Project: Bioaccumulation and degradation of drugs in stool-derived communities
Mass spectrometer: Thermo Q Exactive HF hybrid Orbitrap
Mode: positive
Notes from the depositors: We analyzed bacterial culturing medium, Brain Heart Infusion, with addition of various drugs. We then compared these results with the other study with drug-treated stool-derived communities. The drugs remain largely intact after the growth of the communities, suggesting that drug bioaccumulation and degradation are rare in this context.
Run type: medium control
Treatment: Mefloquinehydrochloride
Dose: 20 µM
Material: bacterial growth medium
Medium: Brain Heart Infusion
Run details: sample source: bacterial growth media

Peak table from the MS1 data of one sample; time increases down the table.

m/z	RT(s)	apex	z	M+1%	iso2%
172.108	118	2.0e6	-	-	-
175.087	118	2.0e6	-	-	-
239.175	118	1.9e6	1	12	-
184.097	118	5.9e5	-	-	-
318.218	118	5.7e5	-	-	-
160.133	118	5.3e5	-	-	-
89.060	118	5.1e5	-	-	-
259.103	118	5.1e5	-	-	-
313.155	118	1.6e6	1	15	-
211.119	118	1.5e6	-	-	-
117.102	118	8.5e5	-	-	-
283.129	118	7.3e5	-	-	-
177.139	118	6.4e5	-	-	-
208.156	118	5.6e5	-	-	-
390.176	118	5.0e5	-	-	-
280.996	118	4.5e5	-	-	-
84.056	118	4.4e5	-	-	-
512.287	118	3.7e5	-	-	-
246.133	118	3.5e5	-	-	-
218.092	118	3.3e5	-	-	-
402.308	119	2.3e6	1	17	-
200.092	119	2.2e6	1	9	-
552.376	119	1.2e6	-	-	-
298.115	119	1.1e6	-	-	-
147.055	119	9.4e5	-	-	-
221.092	119	8.6e5	-	-	-
213.160	119	5.2e5	-	-	-
75.069	119	4.7e5	-	-	-
158.092	119	4.4e5	-	-	-
378.228	119	3.7e5	-	-	-
285.135	119	4.4e6	1	19	-
169.097	119	3.7e6	1	10	-
127.073	119	2.7e6	-	-	-
441.307	119	1.9e6	1	29	-
109.076	119	1.6e6	-	-	-
138.103	119	8.2e5	-	-	-
148.108	119	4.3e5	-	-	-
231.170	119	3.5e5	-	-	-
259.144	119	3.4e5	-	-	-
131.095	120	2.6e6	-	-	-
264.171	120	2.4e6	1	15	-
594.397	120	2.0e6	1	30	-
299.197	120	1.4e6	-	-	-
303.134	120	1.2e6	-	-	-
473.345	120	9.8e5	-	-	-
215.048	120	9.2e5	-	-	-
554.330	120	8.0e5	-	-	-
273.132	120	7.1e5	-	-	-
215.103	120	4.7e5	-	-	-
172.072	120	3.4e5	-	-	-
746.420	120	4.6e6	1	41	10
252.147	120	2.7e6	-	-	-
62.787	120	2.7e6	-	-	-
62.788	120	2.0e6	-	-	-
169.061	120	1.8e6	-	-	-
186.087	120	1.6e6	-	-	-
370.208	120	1.5e6	1	26	-
518.259	120	1.5e6	1	34	-
351.075	120	1.0e6	-	-	-
625.367	120	1.0e6	-	-	-
626.368	120	9.8e5	-	-	-
110.072	120	8.3e5	-	-	-
128.071	120	7.0e5	-	-	-
131.104	120	4.6e5	-	-	-
839.522	120	4.4e5	1	63	-
541.335	120	4.3e5	-	-	-
291.116	120	4.2e5	-	-	-
223.155	120	4.2e5	-	-	-
366.237	120	4.1e5	-	-	-
137.141	120	3.8e5	-	-	-
184.144	120	3.6e5	-	-	-
231.145	120	3.5e5	-	-	-
553.379	120	3.5e5	-	-	-
643.381	120	3.4e5	-	-	-
100.051	120	1.4e6	-	-	-
273.160	120	9.6e5	-	-	-
99.056	120	7.4e5	-	-	-
198.160	120	6.4e5	-	-	-
588.433	120	5.1e5	-	-	-
390.223	120	5.0e5	-	-	-
550.196	120	4.7e5	-	-	-
871.492	120	4.4e5	1	64	-
189.102	120	4.1e5	-	-	-
219.124	120	3.5e5	-	-	-
81.045	120	3.4e5	-	-	-
247.119	121	1.6e6	-	-	-
196.097	121	1.3e6	-	-	-
210.112	121	1.1e6	-	-	-
333.181	121	9.9e5	-	-	-
671.413	121	7.9e5	1	47	-
252.170	121	7.5e5	-	-	-
120.066	121	7.4e5	-	-	-
241.154	121	7.1e5	-	-	-
221.128	121	6.5e5	-	-	-
116.107	121	6.1e5	-	-	-
534.232	121	5.3e5	-	-	-
199.119	121	4.5e5	-	-	-
271.144	121	4.1e5	-	-	-
214.085	121	3.8e5	-	-	-
139.087	121	4.7e6	1	10	-
200.103	121	3.0e6	1	9	-
740.456	121	2.9e6	1	47	11
362.194	121	1.6e6	-	-	-
239.139	121	1.5e6	-	-	-
627.317	121	1.2e6	1	32	-
310.187	121	7.6e5	-	-	-
572.345	121	6.1e5	-	-	-
607.320	121	4.5e5	-	-	-
678.398	121	4.0e5	-	-	-
283.165	121	3.3e5	-	-	-
223.094	122	4.3e6	-	-	-
419.215	122	3.1e6	-	-	-
163.123	122	1.3e6	-	-	-
374.171	122	1.2e6	1	23	-
366.225	122	6.2e5	-	-	-
267.169	122	6.2e5	-	-	-
429.307	122	5.4e5	-	-	-
113.048	122	4.8e5	-	-	-
241.101	122	3.4e5	-	-	-
170.104	122	3.3e5	-	-	-
197.129	122	4.7e6	1	12	-
86.097	122	4.6e6	1	9	-
489.365	122	4.0e6	1	28	-
303.239	122	2.8e6	1	14	-
216.098	122	2.5e6	-	-	-
452.251	122	1.9e6	1	25	-
61.296	122	1.7e6	-	-	-
328.166	122	1.2e6	1	25	-
61.297	122	1.2e6	-	-	-
246.183	122	1.1e6	-	-	-
561.313	122	9.0e5	1	33	-
287.142	122	8.0e5	-	-	-
345.111	122	7.4e5	-	-	-
399.224	122	6.5e5	-	-	-
692.398	122	6.5e5	1	40	-
199.071	122	6.1e5	-	-	-
717.455	122	5.8e5	-	-	-
400.292	122	4.6e5	-	-	-
301.155	122	4.6e5	-	-	-
152.071	122	4.4e5	-	-	-
453.282	122	4.3e5	-	-	-
165.114	122	4.0e5	-	-	-
644.413	123	8.1e5	-	-	-
327.239	123	7.9e5	-	-	-
531.329	123	7.4e5	-	-	-
240.102	123	5.0e5	-	-	-
137.071	123	3.9e5	-	-	-
259.129	123	3.9e5	-	-	-
322.710	123	3.5e5	2	54	-
228.171	123	1.2e6	-	-	-
540.376	123	9.1e5	1	26	-
348.156	123	7.6e5	-	-	-
332.208	123	6.6e5	-	-	-
166.134	123	6.0e5	-	-	-
233.059	123	5.4e5	-	-	-
251.114	123	4.2e5	-	-	-
417.250	123	3.8e5	-	-	-
228.123	123	3.8e5	-	-	-
148.060	123	3.6e5	-	-	-
472.204	123	3.4e5	-	-	-
244.097	123	3.3e5	-	-	-
378.239	123	2.8e6	1	21	-
90.055	123	2.3e6	-	-	-
401.276	123	8.2e5	1	28	-
303.134	123	7.4e5	-	-	-
126.077	123	5.9e5	-	-	-
249.160	123	3.5e5	-	-	-
436.292	123	3.2e5	-	-	-
249.091	124	1.4e6	-	-	-
232.118	124	1.1e6	-	-	-
496.324	124	7.6e5	1	34	-
158.081	124	7.3e5	-	-	-
101.071	124	6.2e5	-	-	-
228.098	124	6.2e5	-	-	-
392.182	124	5.2e5	-	-	-
435.261	124	3.7e5	-	-	-
225.160	124	3.4e5	-	-	-
316.187	124	3.3e5	-	-	-
194.093	124	4.1e6	1	9	-
211.144	124	2.4e6	-	-	-
268.129	124	2.0e6	1	14	-
131.118	124	1.8e6	-	-	-
498.329	124	1.6e6	1	27	-
213.123	124	1.1e6	-	-	-
445.245	124	1.0e6	2	57	-
324.145	124	5.1e5	-	-	-
240.123	124	4.8e5	-	-	-
684.372	124	3.8e5	-	-	-
140.071	125	2.5e6	1	9	-
113.071	125	1.8e6	-	-	-
174.124	125	1.2e6	-	-	-
151.087	125	1.1e6	-	-	-
282.193	125	1.1e6	-	-	-
359.208	125	7.9e5	-	-	-
154.109	125	5.9e5	-	-	-
243.080	125	4.2e5	-	-	-
352.166	125	3.6e5	-	-	-
171.113	125	3.2e6	1	8	-
377.146	125	2.3e6	1	22	-
210.113	125	1.4e6	1	12	-
239.085	125	1.3e6	-	-	-
155.118	125	1.2e6	-	-	-
238.119	125	9.4e5	-	-	-
270.218	125	9.3e5	-	-	-
415.292	125	8.4e5	1	22	-
532.313	125	7.9e5	-	-	-
414.223	125	7.8e5	-	-	-
106.087	125	7.6e5	-	-	-
157.097	125	4.7e5	-	-	-
708.429	125	4.7e5	1	44	-
366.225	125	4.6e5	-	-	-
408.249	125	4.6e5	-	-	-
678.419	125	4.2e5	1	43	-
126.091	125	3.9e5	-	-	-
288.101	125	3.2e5	-	-	-
314.092	125	3.6e6	1	13	-
273.127	125	2.2e6	1	16	-
319.165	125	1.3e6	1	17	-
172.097	125	1.2e6	-	-	-
143.118	125	7.9e5	-	-	-
285.155	125	5.3e5	-	-	-
150.066	125	4.1e5	-	-	-
232.129	125	3.5e5	-	-	-
74.097	126	1.9e6	-	-	-
60.064	126	1.7e6	-	-	-
176.128	126	1.2e6	-	-	-
388.292	126	1.2e6	-	-	-
252.182	126	9.8e5	-	-	-
337.223	126	7.1e5	-	-	-
218.139	126	5.8e5	-	-	-
130.087	126	5.6e5	-	-	-
643.381	126	5.1e5	-	-	-
205.097	126	4.3e5	-	-	-
355.187	126	4.2e5	-	-	-
199.144	126	1.0e6	-	-	-
247.129	126	6.4e5	-	-	-
147.076	126	6.4e5	-	-	-
244.129	126	3.3e5	-	-	-
241.155	127	4.7e6	1	14	-
269.088	127	4.5e6	-	-	-
132.113	127	3.6e6	-	-	-
485.345	127	3.0e6	1	29	-
564.351	127	2.2e6	-	-	-
159.113	127	1.1e6	-	-	-
213.087	127	1.1e6	-	-	-
739.414	127	1.0e6	-	-	-
215.139	127	9.8e5	-	-	-
301.223	127	7.5e5	-	-	-
280.166	127	5.4e5	-	-	-
215.085	127	3.8e5	-	-	-
214.155	127	3.8e5	-	-	-
327.141	127	3.7e5	-	-	-
459.263	127	3.6e5	-	-	-
407.239	127	3.2e6	1	13	-
110.071	127	2.9e6	-	-	-
503.200	127	2.8e6	-	-	-
231.117	127	2.8e6	-	-	-
443.250	127	1.5e6	-	-	-
256.202	127	1.3e6	-	-	-
449.274	127	1.2e6	-	-	-
234.112	127	1.1e6	-	-	-
271.165	127	1.0e6	-	-	-
107.071	127	1.0e6	-	-	-
134.118	127	6.9e5	-	-	-
482.298	127	6.0e5	-	-	-
293.233	127	4.8e5	-	-	-
154.074	127	4.0e5	-	-	-
385.208	127	3.9e5	-	-	-
238.191	128	3.4e6	-	-	-
562.335	128	1.8e6	1	23	-
576.350	128	1.1e6	-	-	-
282.192	128	1.1e6	-	-	-
694.413	128	7.6e5	-	-	-
207.124	128	7.6e5	-	-	-
238.155	128	4.6e5	-	-	-
158.154	128	4.3e5	-	-	-
665.305	128	4.2e5	-	-	-
81.046	128	4.1e5	-	-	-
69.706	128	3.9e5	-	-	-
218.154	128	3.7e5	-	-	-
169.097	128	2.7e6	-	-	-
300.155	128	2.3e6	-	-	-
649.332	128	1.3e6	1	44	-
673.319	128	9.7e5	1	40	-
790.413	128	9.3e5	1	47	-
447.260	128	9.1e5	-	-	-
150.077	128	8.9e5	-	-	-
287.171	128	8.4e5	-	-	-
431.232	128	7.1e5	-	-	-
282.182	128	6.2e5	-	-	-
202.123	128	5.6e5	-	-	-
185.092	128	5.5e5	-	-	-
196.116	128	5.3e5	-	-	-
226.118	128	4.8e5	-	-	-
156.835	128	4.1e5	-	-	-
140.090	128	4.1e6	-	-	-
357.228	128	3.5e6	1	29	-
195.161	128	2.8e6	1	18	-
344.182	128	1.6e6	-	-	-
233.103	128	8.4e5	-	-	-
386.276	128	8.0e5	-	-	-
314.179	128	7.6e5	-	-	-
350.207	128	7.2e5	-	-	-
137.071	128	6.4e5	-	-	-
544.313	128	6.3e5	-	-	-
69.705	128	5.9e5	-	-	-
394.234	128	5.4e5	-	-	-
324.146	129	3.4e6	-	-	-
83.050	129	3.1e6	-	-	-
297.127	129	2.4e6	-	-	-
528.249	129	1.5e6	-	-	-
207.113	129	1.3e6	-	-	-
67.547	129	7.4e5	-	-	-
176.082	129	6.3e5	-	-	-
98.072	129	5.9e5	-	-	-
266.102	129	3.5e5	-	-	-
224.176	129	2.5e6	-	-	-
183.113	129	1.9e6	-	-	-
754.450	129	6.5e5	-	-	-
273.145	129	6.4e5	-	-	-
289.166	129	6.1e5	-	-	-
589.344	129	4.2e5	-	-	-
512.344	129	4.1e5	-	-	-
297.181	129	3.6e5	-	-	-
304.166	130	2.0e6	-	-	-
294.167	130	1.6e6	-	-	-
326.171	130	1.4e6	-	-	-
335.044	130	1.2e6	-	-	-
479.286	130	9.0e5	-	-	-
346.161	130	8.2e5	-	-	-
217.154	130	7.8e5	-	-	-
214.107	130	7.1e5	-	-	-
273.218	130	6.1e5	-	-	-
223.144	130	4.6e5	-	-	-
414.187	130	3.5e5	-	-	-
516.285	130	3.5e5	-	-	-
725.398	130	4.3e6	1	37	-
293.172	130	4.0e6	-	-	-
257.101	130	2.7e6	-	-	-
235.056	130	2.3e6	-	-	-
229.155	130	1.9e6	-	-	-
173.129	130	1.6e6	-	-	-
550.335	130	1.2e6	-	-	-
202.155	130	1.2e6	-	-	-
235.144	130	1.1e6	-	-	-
513.268	130	1.1e6	-	-	-
76.076	130	1.1e6	-	-	-
413.276	130	1.0e6	-	-	-
117.102	130	9.2e5	-	-	-
82.054	130	8.9e5	-	-	-
549.339	130	8.7e5	-	-	-
374.276	130	7.8e5	-	-	-
273.075	130	7.6e5	-	-	-
497.345	130	6.4e5	-	-	-
271.140	130	4.8e5	-	-	-
630.365	130	4.7e5	-	-	-
217.108	130	4.5e5	-	-	-
122.820	130	4.0e5	-	-	-
236.189	130	3.6e5	-	-	-
269.150	130	3.5e5	-	-	-
582.396	130	3.3e5	-	-	-
524.345	130	3.1e6	1	27	-
235.049	130	1.4e6	-	-	-
581.366	130	1.4e6	1	38	-
158.096	130	7.2e5	-	-	-
253.154	130	4.9e5	-	-	-
253.118	130	4.6e5	-	-	-
421.242	130	3.6e5	-	-	-
546.328	130	3.6e5	-	-	-
386.168	131	2.4e6	-	-	-
631.320	131	2.2e6	1	31	-
657.397	131	1.3e6	1	37	-
422.240	131	9.4e5	-	-	-
334.140	131	5.0e5	-	-	-
224.151	131	4.6e5	-	-	-
445.302	131	4.0e5	-	-	-
220.108	131	3.6e5	-	-	-
303.137	131	3.3e5	-	-	-
276.171	131	4.1e6	1	16	-
393.236	131	4.0e6	-	-	-
360.195	131	2.9e6	1	19	11
221.103	131	2.4e6	-	-	-
74.097	131	1.8e6	-	-	-
282.156	131	1.3e6	-	-	-
433.245	131	9.7e5	-	-	-
602.366	131	9.0e5	1	33	-
126.066	131	9.0e5	-	-	-
399.273	131	6.8e5	-	-	-
732.466	131	6.2e5	-	-	-
60.546	131	6.0e5	-	-	-
441.297	131	5.7e5	-	-	-
401.276	131	5.6e5	-	-	-
243.183	131	5.4e5	-	-	-
616.382	131	4.6e5	-	-	-
170.081	131	4.6e5	-	-	-
314.150	131	4.4e5	-	-	-
724.402	131	4.2e5	-	-	-
267.116	131	4.0e5	-	-	-
425.276	131	4.0e5	-	-	-
145.097	131	3.6e5	-	-	-
